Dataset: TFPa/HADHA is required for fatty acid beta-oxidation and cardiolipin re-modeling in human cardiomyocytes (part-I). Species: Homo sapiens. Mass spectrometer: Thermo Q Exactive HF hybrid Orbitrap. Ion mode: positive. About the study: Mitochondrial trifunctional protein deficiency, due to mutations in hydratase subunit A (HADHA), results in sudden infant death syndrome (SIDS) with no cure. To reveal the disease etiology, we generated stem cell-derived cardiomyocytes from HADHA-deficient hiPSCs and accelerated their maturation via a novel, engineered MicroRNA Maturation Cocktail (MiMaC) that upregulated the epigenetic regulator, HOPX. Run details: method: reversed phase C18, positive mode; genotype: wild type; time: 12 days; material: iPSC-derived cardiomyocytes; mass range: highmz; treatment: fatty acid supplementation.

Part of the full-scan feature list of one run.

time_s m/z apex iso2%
38 1519.0476 1.9e5 50
199 1407.9902 1.6e5 -
199 1409.4922 1.6e5 -
199 1376.0875 5.7e4 -
200 1390.1001 1.9e5 -
200 1799.6905 1.9e5 -
200 1384.0165 1.4e5 -
200 1365.5900 1.3e5 -
200 1784.2157 1.1e5 -
200 1796.7280 1.1e5 -
200 1837.8110 9.5e4 -
200 1859.6879 7.6e4 -
200 1400.6365 6.5e4 -
201 1355.5379 3.8e5 -
201 1782.7302 3.6e5 -
201 1823.1837 2.2e5 -
201 1820.6888 1.7e5 -
201 1292.6669 1.5e5 -
201 1860.6937 1.4e5 -
201 1836.3114 1.0e5 -
201 1495.9267 8.6e4 -
201 1826.7888 7.3e4 -
201 1413.0032 7.0e4 -
201 1368.5797 5.4e4 -
201 1222.6993 5.2e4 -
201 1378.5080 3.5e5 -
201 1849.6644 3.3e5 -
201 1389.5997 2.9e5 -
201 1382.5906 2.7e5 -
201 1408.4902 2.0e5 -
201 1851.1696 1.9e5 -
201 1852.6751 1.7e5 -
201 1880.1520 1.6e5 -
201 1358.0146 1.5e5 -
201 1409.9968 1.5e5 -
201 1343.0266 1.4e5 -
201 1393.6267 1.2e5 -
201 1811.2571 9.7e4 -
201 1912.6463 6.3e4 -
201 1415.0008 5.6e4 -
